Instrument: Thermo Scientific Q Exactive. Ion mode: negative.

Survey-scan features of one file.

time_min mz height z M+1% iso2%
16.31 123.056 3.0e5 - - -
16.31 135.045 2.6e5 - - -
16.31 108.046 2.0e5 - - -
16.31 137.072 1.7e5 - - -
16.31 132.057 1.5e5 - - -
16.31 118.041 1.2e5 - - -
16.31 111.057 1.1e5 - - -
16.31 99.047 1.0e5 - - -
16.31 165.078 9.8e4 - - -
16.31 136.040 9.4e4 - - -
16.31 150.056 9.2e4 - - -
16.31 138.067 8.9e4 - - -
16.31 151.051 8.7e4 - - -
16.31 124.040 8.2e4 - - -
16.31 147.067 8.2e4 - - -
16.31 97.041 8.2e4 - - -
16.31 144.045 8.1e4 - - -
16.31 118.030 7.8e4 - - -
16.31 112.051 7.3e4 - - -
16.31 137.061 7.3e4 - - -
16.31 165.067 7.0e4 - - -
16.31 122.061 6.8e4 - - -
16.31 167.083 6.0e4 - - -
16.31 151.061 5.7e4 - - -
16.31 153.067 4.7e4 - - -
16.31 163.076 4.6e4 - - -
16.31 148.063 4.6e4 - - -
16.31 141.067 3.9e4 - - -
16.31 155.083 3.8e4 - - -
16.32 120.035 3.2e5 1 10 -
16.32 124.052 2.3e5 1 16 -
16.32 269.212 1.1e5 - - -
16.32 125.036 1.1e5 - - -
16.32 346.260 7.5e4 - - -
16.32 213.150 6.8e4 - - -
16.32 164.072 6.5e4 - - -
16.32 297.243 5.9e4 - - -
16.32 92.034 5.8e4 - - -
16.32 271.228 4.8e4 - - -
16.32 144.067 4.5e4 - - -
16.32 77.015 4.4e4 - - -
16.32 118.051 4.4e4 - - -
16.32 173.118 4.0e4 - - -
16.32 221.067 4.0e4 - - -
16.32 139.051 3.8e4 - - -
16.32 196.073 3.5e4 - - -
16.32 166.062 3.2e4 - - -
16.33 155.064 8.3e4 - - -
16.33 97.000 7.7e4 - - -
16.39 173.957 1.3e5 - - -
16.44 95.011 5.1e4 - - -
16.50 124.052 1.8e5 - - -
16.50 269.212 9.4e4 - - -
16.52 152.986 3.6e4 - - -
16.55 140.964 1.0e5 - - -
16.55 96.939 7.5e4 - - -
16.55 194.818 4.2e4 - - -
16.56 94.951 7.5e4 - - -
16.59 288.950 5.1e4 - - -
16.60 188.905 3.2e4 - - -
16.61 372.971 4.7e4 - - -
16.61 127.997 4.0e4 - - -
16.61 77.015 3.6e4 - - -
16.62 173.957 1.4e5 - - -
16.62 157.006 9.9e4 - - -
16.67 130.061 2.3e5 - - -
16.67 98.025 2.2e5 - - -
16.67 117.056 2.1e5 - - -
16.67 124.052 1.8e5 - - -
16.67 116.035 1.1e5 - - -
16.67 92.034 1.1e5 - - -
16.67 124.040 8.7e4 - - -
16.67 269.212 8.5e4 - - -
16.67 100.004 7.9e4 - - -
16.67 90.028 6.4e4 - - -
16.67 224.166 6.3e4 - - -
16.67 130.051 6.2e4 - - -
16.67 122.025 6.1e4 - - -
16.67 118.051 5.6e4 - - -
16.67 297.243 4.9e4 - - -
16.67 165.078 4.2e4 - - -
16.67 158.082 3.9e4 - - -
16.67 89.051 3.2e4 - - -
16.69 194.994 3.2e4 - - -
16.74 76.970 2.5e5 - - -
16.81 135.045 1.3e5 - - -
16.81 138.067 3.5e4 - - -
16.82 192.911 2.4e5 - - -
16.82 173.957 1.5e5 - - -
16.83 196.905 6.9e4 - - -
16.86 269.212 1.0e5 - - -
16.86 213.150 7.1e4 - - -
16.86 271.228 6.3e4 - - -
16.86 187.134 3.5e4 - - -
16.87 95.010 7.8e4 - - -
16.87 194.993 4.5e4 - - -
16.89 130.061 2.6e5 - - -
16.89 124.052 1.8e5 - - -
16.89 116.035 1.0e5 - - -
16.89 92.034 8.1e4 - - -
